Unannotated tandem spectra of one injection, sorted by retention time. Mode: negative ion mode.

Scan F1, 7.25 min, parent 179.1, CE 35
[135.0, 100]
[143.0, 46]
[161.1, 18]
[88.9, 18]
[118.7, 16]
[131.0, 16]
[151.0, 11]
[137.0, 11]
[148.9, 9]
[133.2, 8]
[86.9, 7]
[106.7, 7]
[101.2, 6]
[112.9, 4]
[159.1, 3]
[111.1, 3]

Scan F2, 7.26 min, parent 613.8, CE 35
[545.9, 100]
[525.8, 57]
[595.5, 43]
[577.2, 42]
[591.5, 33]
[414.2, 28]
[542.0, 28]
[523.7, 18]
[468.0, 14]
[522.0, 14]
[536.8, 12]
[569.1, 11]
[568.5, 10]
[586.9, 6]

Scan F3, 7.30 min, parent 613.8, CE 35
[590.4, 100]
[566.7, 67]
[560.6, 45]
[591.2, 45]
[526.8, 43]
[525.7, 35]
[468.1, 34]
[571.8, 30]
[581.4, 22]
[604.2, 21]
[568.1, 19]
[449.5, 11]
[476.9, 11]
[585.8, 10]

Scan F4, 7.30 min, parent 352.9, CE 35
[262.9, 100]
[308.7, 26]
[264.9, 24]
[343.4, 23]
[307.2, 15]
[335.0, 14]
[219.0, 13]
[281.9, 7]
[310.9, 5]
[315.1, 4]
[261.6, 3]
[316.8, 3]

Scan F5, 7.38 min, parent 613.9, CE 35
[595.2, 100]
[567.9, 88]
[570.3, 72]
[585.8, 61]
[525.7, 57]
[590.4, 54]
[595.8, 42]
[569.4, 19]
[482.8, 16]
[414.8, 15]
[467.8, 13]
[551.7, 12]
[483.5, 10]
[587.8, 7]

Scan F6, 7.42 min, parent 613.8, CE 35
[570.1, 100]
[476.8, 83]
[589.9, 57]
[525.7, 57]
[567.8, 36]
[581.9, 34]
[595.7, 31]
[551.5, 30]
[524.2, 22]
[538.4, 20]
[542.0, 18]
[604.7, 13]

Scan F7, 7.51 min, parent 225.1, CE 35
[179.0, 100]
[207.0, 34]
[204.9, 19]
[181.1, 13]
[152.7, 9]
[209.8, 8]
[196.8, 6]
[160.8, 4]
[184.6, 3]
[66.3, 3]

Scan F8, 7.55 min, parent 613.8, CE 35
[590.8, 100]
[591.5, 81]
[560.4, 81]
[526.0, 49]
[508.4, 33]
[595.6, 31]
[604.7, 28]
[513.5, 27]
[365.1, 21]
[211.0, 17]
[543.0, 17]
[477.7, 14]

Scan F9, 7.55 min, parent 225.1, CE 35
[179.0, 100]
[181.0, 21]
[207.1, 21]
[137.1, 7]
[139.1, 6]
[204.9, 5]
[151.0, 5]
[165.2, 4]
[182.9, 3]
[110.8, 3]
[184.7, 3]
[141.0, 3]
[197.2, 3]
[135.0, 2]
[166.8, 2]

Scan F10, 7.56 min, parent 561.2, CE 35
[543.0, 100]
[473.9, 54]
[489.6, 32]
[515.2, 32]
[470.9, 24]
[498.7, 24]
[529.8, 18]
[522.9, 16]
[472.6, 11]
[544.0, 10]
[402.5, 10]
[505.7, 10]
[561.6, 10]
[427.0, 8]
[525.0, 8]
[516.7, 8]
[446.1, 7]

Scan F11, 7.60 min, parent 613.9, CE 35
[567.7, 100]
[590.1, 82]
[595.7, 60]
[582.1, 48]
[596.8, 45]
[523.7, 44]
[599.4, 39]
[578.0, 36]
[507.6, 35]
[437.9, 33]
[525.9, 32]
[591.2, 25]
[547.4, 12]
[561.0, 10]

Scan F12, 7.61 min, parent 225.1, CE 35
[179.0, 100]
[207.0, 26]
[205.0, 12]
[180.9, 12]
[126.9, 7]
[165.1, 4]
[97.0, 3]
[86.9, 3]
[177.2, 3]
[111.0, 3]
[188.7, 3]
[119.0, 2]
[134.7, 2]
[224.8, 2]
[144.9, 2]

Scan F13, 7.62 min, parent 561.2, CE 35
[534.6, 100]
[530.5, 91]
[471.1, 69]
[517.0, 51]
[506.7, 43]
[178.9, 37]
[517.9, 32]
[474.0, 28]
[476.9, 27]
[515.8, 25]
[445.6, 21]
[514.6, 20]
[353.9, 19]
[525.8, 15]
[425.3, 15]
[458.9, 11]

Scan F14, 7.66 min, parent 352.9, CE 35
[262.9, 100]
[306.9, 21]
[309.0, 19]
[265.1, 11]
[218.8, 10]
[280.8, 9]
[314.3, 7]
[191.1, 7]
[264.5, 4]
[352.7, 4]
[279.1, 4]
[283.1, 3]
[230.7, 3]
[236.2, 3]
[338.2, 3]
[147.0, 3]
[308.4, 2]
[325.0, 2]

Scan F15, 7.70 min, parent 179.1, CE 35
[134.9, 100]
[89.0, 39]
[142.9, 37]
[160.8, 26]
[118.8, 23]
[131.0, 15]
[150.9, 8]
[71.1, 6]
[151.9, 6]
[113.1, 4]
[101.1, 3]
[136.0, 3]

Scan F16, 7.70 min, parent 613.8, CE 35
[590.3, 100]
[499.9, 78]
[596.1, 59]
[525.6, 53]
[592.5, 30]
[550.8, 30]
[568.1, 29]
[614.0, 27]
[553.5, 23]
[574.7, 19]
[539.8, 16]
[523.0, 15]
[569.5, 14]
[542.5, 14]
[405.0, 13]

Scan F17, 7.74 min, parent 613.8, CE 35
[590.6, 100]
[595.6, 86]
[577.8, 84]
[569.7, 70]
[581.4, 36]
[537.4, 24]
[565.1, 24]
[525.7, 23]
[437.8, 16]
[381.5, 14]
[498.8, 12]
[455.0, 10]
[523.5, 9]

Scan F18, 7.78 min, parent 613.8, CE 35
[525.5, 100]
[347.7, 68]
[480.1, 55]
[577.7, 51]
[569.9, 45]
[357.9, 44]
[595.0, 42]
[595.9, 31]
[600.4, 27]
[559.4, 21]
[579.1, 18]
[593.9, 17]
[540.0, 16]
[483.2, 16]
[575.8, 16]
[554.0, 14]
[555.3, 14]
[513.0, 13]

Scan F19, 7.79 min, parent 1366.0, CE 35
[990.0, 100]
[1233.5, 75]
[1205.9, 43]
[1316.0, 43]

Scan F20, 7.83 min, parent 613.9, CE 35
[567.8, 100]
[550.3, 92]
[525.8, 62]
[596.1, 57]
[590.3, 44]
[591.3, 42]
[604.9, 32]
[517.4, 32]
[541.0, 32]
[578.0, 25]
[571.3, 24]
[592.6, 23]
[526.9, 22]
[498.0, 15]

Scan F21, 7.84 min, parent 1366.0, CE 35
[1206.2, 100]
[982.0, 74]
[1106.2, 61]
[669.4, 33]
[1321.8, 29]

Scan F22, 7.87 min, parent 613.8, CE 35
[567.8, 100]
[572.3, 84]
[604.1, 32]
[597.0, 31]
[525.1, 28]
[569.7, 25]
[551.6, 16]
[605.1, 16]
[526.1, 14]
[583.4, 13]
[568.7, 12]
[581.2, 10]
[599.4, 8]
[595.5, 8]
[482.2, 8]
[553.3, 8]
[561.5, 7]

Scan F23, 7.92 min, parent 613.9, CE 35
[591.4, 100]
[585.8, 96]
[352.1, 93]
[565.7, 55]
[526.8, 47]
[582.4, 41]
[526.0, 37]
[551.7, 25]
[595.9, 23]
[604.7, 21]
[611.4, 18]
[557.8, 15]

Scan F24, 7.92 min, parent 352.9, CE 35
[262.9, 100]
[265.0, 27]
[307.2, 23]
[163.0, 13]
[280.9, 11]
[334.8, 10]
[257.2, 6]
[269.5, 6]
[146.8, 5]
[308.0, 4]
[323.1, 4]
[295.2, 4]
[343.9, 4]
[290.8, 3]
[335.4, 3]
[344.6, 3]
[218.7, 3]

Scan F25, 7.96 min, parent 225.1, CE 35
[179.0, 100]
[207.0, 65]
[205.2, 15]
[180.9, 11]
[194.9, 10]
[188.8, 5]
[197.0, 4]
[147.3, 3]
[151.1, 2]
[143.0, 2]
[182.9, 2]

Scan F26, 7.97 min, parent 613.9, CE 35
[595.8, 100]
[525.9, 81]
[271.9, 67]
[567.6, 67]
[590.8, 52]
[576.0, 48]
[594.6, 37]
[524.0, 35]
[305.5, 32]
[253.9, 19]
[582.6, 14]

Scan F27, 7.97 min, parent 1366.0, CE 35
[1336.0, 100]

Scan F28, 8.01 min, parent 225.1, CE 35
[179.0, 100]
[207.0, 24]
[205.1, 6]
[151.0, 3]
[181.2, 3]
[187.0, 3]
[124.8, 3]

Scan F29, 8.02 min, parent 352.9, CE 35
[262.9, 100]
[264.8, 43]
[338.1, 11]
[335.1, 11]
[308.2, 10]
[307.0, 10]
[247.4, 7]
[218.8, 7]
[191.1, 7]
[309.0, 6]
[179.9, 5]
[310.9, 4]
[142.8, 4]
[322.7, 3]

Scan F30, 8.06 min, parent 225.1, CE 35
[179.0, 100]
[207.1, 36]
[180.9, 11]
[205.0, 10]
[136.9, 4]
[124.8, 4]
[163.1, 3]
[139.0, 2]

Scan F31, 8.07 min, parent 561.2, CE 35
[551.3, 100]
[447.3, 42]
[402.0, 37]
[497.0, 37]
[279.4, 30]
[470.7, 29]
[543.8, 23]
[493.7, 20]
[542.9, 19]
[516.5, 14]
[488.0, 10]
[494.8, 10]
[515.2, 10]
[500.8, 8]

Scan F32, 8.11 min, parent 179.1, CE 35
[135.0, 100]
[161.0, 63]
[143.2, 30]
[130.9, 28]
[149.0, 16]
[164.0, 15]
[118.8, 13]
[134.4, 13]
[101.2, 11]
[88.9, 8]
[151.1, 7]
[117.2, 6]
[133.0, 5]
[99.0, 4]
[124.8, 3]
[87.0, 2]
[160.1, 2]

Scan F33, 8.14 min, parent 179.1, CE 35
[135.0, 100]
[143.0, 21]
[119.0, 15]
[89.0, 12]
[149.0, 11]
[71.0, 11]
[160.9, 10]
[113.0, 7]
[164.1, 5]
[86.8, 4]
[151.3, 3]
[122.2, 3]
[88.4, 3]
[107.0, 2]
[151.9, 2]

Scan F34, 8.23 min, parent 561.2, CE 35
[514.9, 100]
[522.8, 89]
[545.1, 68]
[551.0, 66]
[530.9, 63]
[543.0, 53]
[474.0, 41]
[341.0, 37]
[515.9, 34]
[375.3, 30]
[472.9, 25]
[435.3, 25]
[181.2, 25]
[284.1, 21]
[521.9, 21]
[414.8, 16]
[342.7, 15]
[327.4, 11]

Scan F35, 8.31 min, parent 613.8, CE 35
[603.8, 100]
[595.9, 61]
[591.1, 50]
[567.8, 43]
[279.4, 34]
[525.7, 32]
[569.8, 27]
[578.0, 21]
[570.9, 16]
[579.3, 15]
[552.0, 15]
[526.8, 10]

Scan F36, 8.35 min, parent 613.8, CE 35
[590.6, 100]
[583.9, 89]
[596.3, 88]
[525.8, 82]
[577.4, 59]
[498.7, 33]
[552.2, 31]
[549.8, 20]
[523.8, 17]
[584.9, 14]
[464.2, 12]
[594.8, 10]
[604.4, 8]

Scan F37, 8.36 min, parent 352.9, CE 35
[262.9, 100]
[309.1, 19]
[291.2, 12]
[280.9, 12]
[276.9, 10]
[190.8, 9]
[276.0, 6]
[334.8, 5]
[171.4, 4]
[306.8, 4]
[214.1, 3]
[218.8, 3]

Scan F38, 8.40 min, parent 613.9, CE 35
[559.9, 100]
[595.7, 38]
[590.1, 27]
[596.7, 16]
[539.8, 16]
[545.8, 12]
[604.5, 12]
[323.1, 8]
[282.1, 8]
[567.0, 6]

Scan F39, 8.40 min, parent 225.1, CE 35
[178.9, 100]
[207.2, 13]
[181.0, 8]
[204.8, 4]
[202.5, 3]
[76.9, 3]
[139.3, 3]
[182.9, 2]

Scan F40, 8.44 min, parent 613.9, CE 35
[570.5, 100]
[567.7, 78]
[467.9, 51]
[523.7, 41]
[596.5, 40]
[527.1, 23]
[604.4, 21]
[569.0, 19]
[595.5, 18]
[583.8, 18]
[521.2, 13]
[590.3, 11]
[526.0, 11]

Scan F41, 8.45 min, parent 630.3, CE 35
[584.3, 100]
[541.7, 49]
[622.0, 44]
[540.5, 42]
[420.2, 30]
[607.0, 26]
[611.6, 26]
[483.9, 21]
[544.9, 15]
[537.0, 15]
[598.5, 13]
[402.4, 10]
[569.7, 9]
[360.4, 8]
[613.0, 7]
[485.0, 7]
[390.1, 6]
[612.2, 6]

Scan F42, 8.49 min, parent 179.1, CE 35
[135.0, 100]
[88.9, 51]
[161.0, 36]
[119.1, 23]
[149.0, 12]
[133.0, 11]
[135.8, 9]
[143.1, 8]
[120.0, 7]
[131.0, 7]
[163.7, 6]
[106.5, 6]
[137.2, 5]
[112.9, 3]
[115.1, 2]
[122.7, 2]

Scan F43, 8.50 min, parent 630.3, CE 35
[360.0, 100]
[606.7, 79]
[611.9, 50]
[583.8, 48]
[492.2, 42]
[584.5, 31]
[390.3, 29]
[539.4, 19]
[586.8, 18]
[610.0, 18]
[275.9, 16]
[541.6, 15]
[372.3, 11]
[500.0, 9]
[455.2, 8]
[594.9, 8]
[469.1, 7]
[542.8, 6]

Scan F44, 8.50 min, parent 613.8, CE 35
[567.5, 100]
[523.2, 84]
[569.3, 81]
[476.5, 64]
[544.0, 56]
[596.8, 47]
[595.8, 47]
[604.8, 44]
[433.1, 38]
[582.5, 33]
[590.6, 31]
[516.0, 27]
[216.1, 20]
[585.7, 20]
[241.1, 20]
[570.5, 19]
[591.4, 18]
[372.5, 16]

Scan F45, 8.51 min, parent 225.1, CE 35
[179.0, 100]
[206.9, 32]
[181.0, 20]
[204.9, 13]
[176.8, 5]
[207.9, 4]
[199.2, 4]
[208.8, 3]
[96.8, 3]
[125.0, 2]

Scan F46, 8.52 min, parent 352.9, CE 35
[262.8, 100]
[309.0, 40]
[264.9, 22]
[307.0, 18]
[306.4, 10]
[190.9, 8]
[218.9, 7]
[334.9, 6]
[245.8, 5]
[323.0, 5]
[281.2, 4]
[352.9, 4]
[257.3, 4]
[261.1, 3]
[295.4, 3]
[309.8, 3]
[335.8, 3]
[203.2, 3]

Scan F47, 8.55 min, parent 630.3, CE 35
[540.1, 100]
[583.8, 56]
[306.4, 52]
[378.5, 43]
[372.3, 39]
[450.2, 33]
[612.5, 29]
[300.4, 26]
[312.3, 25]
[410.4, 21]
[565.8, 21]
[510.0, 20]
[598.8, 13]
[330.1, 8]
[468.2, 8]
[414.3, 8]

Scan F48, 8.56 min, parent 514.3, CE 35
[288.2, 100]
[272.7, 88]
[430.3, 86]
[476.2, 67]
[425.9, 54]
[179.0, 53]
[367.8, 53]
[270.2, 46]
[278.1, 37]
[468.2, 35]
[483.1, 35]
[423.9, 35]
[469.7, 30]
[495.8, 28]
[506.0, 25]
[426.7, 22]
[404.4, 21]
[478.6, 21]

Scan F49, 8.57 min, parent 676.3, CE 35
[641.9, 100]
[653.1, 55]
[658.4, 47]
[603.6, 43]
[569.6, 39]
[544.3, 38]
[629.9, 36]
[571.9, 22]
[537.3, 18]
[602.1, 14]
[587.4, 14]
[657.7, 13]
[360.5, 12]
[639.7, 11]
[650.3, 11]
[470.8, 9]
[586.1, 7]

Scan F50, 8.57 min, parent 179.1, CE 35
[134.9, 100]
[118.9, 25]
[143.0, 24]
[88.9, 20]
[130.8, 16]
[151.0, 13]
[137.0, 9]
[71.0, 9]
[113.0, 8]
[106.6, 8]
[132.9, 7]
[101.0, 7]
[129.0, 5]
[161.2, 5]
[122.6, 4]
[124.8, 4]

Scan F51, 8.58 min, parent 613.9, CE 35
[569.8, 100]
[553.1, 80]
[525.6, 40]
[566.8, 33]
[291.3, 31]
[577.2, 29]
[578.0, 29]
[581.3, 25]
[272.9, 24]
[596.5, 23]
[568.9, 16]
[523.3, 14]
[309.1, 13]
[245.5, 12]
[415.2, 8]
[560.5, 8]

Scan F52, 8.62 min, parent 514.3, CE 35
[468.0, 100]
[288.3, 75]
[491.2, 65]
[470.6, 52]
[179.2, 49]
[513.9, 35]
[367.9, 29]
[446.0, 25]
[478.1, 25]
[425.8, 22]
[495.9, 16]
[430.2, 16]
[468.7, 16]
[438.8, 13]
[258.2, 11]
[228.1, 8]

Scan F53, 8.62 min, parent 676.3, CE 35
[586.2, 100]
[630.2, 63]
[543.8, 25]
[619.8, 19]
[666.7, 16]
[280.8, 14]

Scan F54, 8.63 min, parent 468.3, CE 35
[378.0, 100]
[422.0, 38]
[408.2, 36]
[288.2, 28]
[450.1, 25]
[347.8, 20]
[432.4, 16]
[318.1, 15]
[300.1, 14]
[450.7, 13]
[333.2, 12]
[424.4, 10]
[438.2, 9]
[360.1, 7]
[390.3, 7]
[312.6, 6]
[379.7, 6]
[405.8, 4]

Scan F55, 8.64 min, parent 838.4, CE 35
[747.5, 100]
[720.4, 42]
[750.6, 30]
[661.4, 30]
[820.2, 19]
[692.7, 17]
[804.4, 15]
[792.7, 12]
[794.8, 7]

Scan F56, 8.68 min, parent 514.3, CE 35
[288.3, 100]
[479.0, 62]
[468.1, 49]
[270.2, 35]
[228.2, 22]
[469.9, 20]
[464.5, 19]
[495.6, 17]
[497.0, 16]
[446.4, 15]
[483.3, 11]
[321.9, 10]
[273.3, 7]
[323.1, 5]
[178.8, 4]

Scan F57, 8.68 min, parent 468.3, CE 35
[378.0, 100]
[288.2, 38]
[450.1, 29]
[359.9, 24]
[322.9, 20]
[406.7, 19]
[390.3, 18]
[318.2, 15]
[408.1, 14]
[423.3, 11]
[410.0, 11]
[405.5, 11]
[379.9, 10]
[379.0, 10]
[258.2, 9]
[438.0, 9]
[269.9, 8]
[383.9, 7]

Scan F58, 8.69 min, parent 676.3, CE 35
[629.8, 100]
[628.8, 48]
[587.8, 33]
[658.8, 28]
[657.7, 28]
[613.7, 25]
[586.2, 25]
[523.1, 22]
[544.6, 22]
[616.2, 18]
[632.0, 17]
[660.6, 17]
[464.9, 16]
[598.4, 15]
[464.2, 13]
[640.3, 12]
[586.9, 8]

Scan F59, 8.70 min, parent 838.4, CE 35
[799.3, 100]
[791.9, 64]
[819.5, 33]
[801.3, 32]
[794.8, 31]
[789.8, 22]
[754.7, 18]

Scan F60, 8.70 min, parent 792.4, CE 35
[745.9, 100]
[658.0, 96]
[473.9, 89]
[500.0, 63]
[324.6, 58]
[467.9, 57]
[330.4, 55]
[384.1, 46]
[630.7, 43]
[646.9, 41]
[612.2, 41]
[729.0, 39]
[483.9, 32]

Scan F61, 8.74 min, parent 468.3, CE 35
[378.0, 100]
[288.2, 52]
[408.2, 36]
[424.1, 34]
[449.9, 32]
[323.0, 27]
[421.9, 20]
[450.9, 18]
[379.8, 18]
[360.1, 14]
[422.9, 14]
[300.2, 12]
[242.0, 11]
[381.0, 10]
[394.2, 10]
[318.4, 9]
[312.3, 9]
[440.7, 7]

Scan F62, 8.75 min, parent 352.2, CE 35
[262.8, 100]
[305.8, 21]
[216.2, 21]
[203.2, 16]
[265.0, 15]
[308.8, 12]
[306.7, 9]
[288.2, 9]
[308.0, 7]
[264.0, 6]
[334.0, 5]
[335.0, 5]
[280.7, 5]
[270.2, 4]
[146.9, 3]
[287.5, 3]

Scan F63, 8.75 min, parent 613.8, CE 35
[525.8, 100]
[595.8, 90]
[523.8, 69]
[523.1, 39]
[567.9, 28]
[467.9, 23]
[514.9, 23]
[570.6, 23]
[433.3, 19]
[300.2, 16]
[263.0, 16]
[566.0, 15]
[524.6, 13]
[544.7, 10]
[571.4, 9]
[527.6, 7]

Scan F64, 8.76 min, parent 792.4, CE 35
[656.1, 100]
[693.9, 98]
[745.7, 62]
[703.5, 38]
[754.6, 37]
[684.0, 27]
[746.7, 27]
[654.3, 18]
[330.0, 18]

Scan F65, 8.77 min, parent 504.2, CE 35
[377.9, 100]
[468.1, 61]
[457.9, 40]
[288.4, 31]
[348.2, 30]
[460.4, 28]
[458.7, 20]
[436.2, 16]
[360.2, 15]
[415.0, 13]
[224.0, 13]
[357.8, 12]
[494.9, 9]
[366.3, 9]
[398.8, 8]
[252.3, 8]
[358.9, 7]
[318.7, 7]

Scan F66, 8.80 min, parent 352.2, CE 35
[306.0, 100]
[263.0, 89]
[307.8, 49]
[228.2, 26]
[292.3, 19]
[290.3, 13]
[308.9, 12]
[287.7, 9]
[224.5, 8]
[186.1, 8]
[216.2, 6]
[297.6, 6]
[295.0, 5]
[240.3, 5]
[234.3, 4]
[191.2, 4]
[261.4, 4]
[307.1, 4]

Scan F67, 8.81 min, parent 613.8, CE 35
[567.8, 100]
[523.5, 95]
[595.1, 90]
[533.9, 73]
[423.2, 50]
[569.9, 46]
[379.2, 44]
[525.8, 43]
[403.0, 40]
[432.3, 33]
[568.7, 30]

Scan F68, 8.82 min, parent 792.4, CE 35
[773.6, 100]
[704.9, 44]
[701.8, 35]
[734.6, 27]
[742.6, 19]
[606.1, 11]
[755.8, 11]
[732.2, 10]
[744.0, 7]
[444.4, 5]

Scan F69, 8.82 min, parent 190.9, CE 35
[146.8, 100]
[191.0, 7]

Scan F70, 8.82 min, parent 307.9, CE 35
[263.8, 100]
[290.2, 11]
[289.3, 11]
[235.8, 7]
[211.0, 5]
[220.3, 5]
[261.1, 5]
[250.4, 4]
[177.3, 4]
[291.9, 4]
[288.0, 4]
[170.0, 4]
[260.0, 3]
[217.9, 3]
[161.3, 3]
[245.0, 3]
[261.8, 3]
[247.2, 2]

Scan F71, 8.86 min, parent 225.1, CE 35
[179.0, 100]
[207.0, 47]
[205.1, 15]
[163.1, 14]
[183.0, 9]
[194.9, 8]
[181.3, 6]
[165.1, 5]
[177.9, 3]
[156.8, 3]
[151.0, 3]

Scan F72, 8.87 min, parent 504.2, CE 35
[378.0, 100]
[476.6, 53]
[481.9, 50]
[430.2, 43]
[317.7, 38]
[460.9, 34]
[408.1, 32]
[252.4, 32]
[458.1, 31]
[228.3, 26]
[459.8, 21]
[442.0, 20]
[360.1, 18]
[288.2, 18]
[324.4, 17]
[475.0, 15]
[318.3, 14]
[358.3, 13]

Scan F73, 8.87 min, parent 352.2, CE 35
[262.8, 100]
[306.1, 46]
[228.2, 27]
[308.9, 19]
[307.8, 13]
[307.0, 11]
[219.0, 11]
[333.4, 6]
[263.9, 6]
[334.4, 6]
[216.3, 4]
[234.7, 3]
[190.9, 3]
[293.0, 3]
[324.1, 2]
[269.1, 2]

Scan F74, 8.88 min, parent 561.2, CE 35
[542.6, 100]
[516.4, 79]
[514.8, 60]
[452.1, 53]
[455.2, 52]
[531.8, 38]
[489.8, 31]
[446.3, 24]
[517.7, 20]
[502.7, 19]
[453.9, 11]

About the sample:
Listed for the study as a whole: food metagenome, blank sample
Acquired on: LTQ-FT (Thermo Fisher Scientific)
Sample: food: Bread; organism: food metagenome
Study: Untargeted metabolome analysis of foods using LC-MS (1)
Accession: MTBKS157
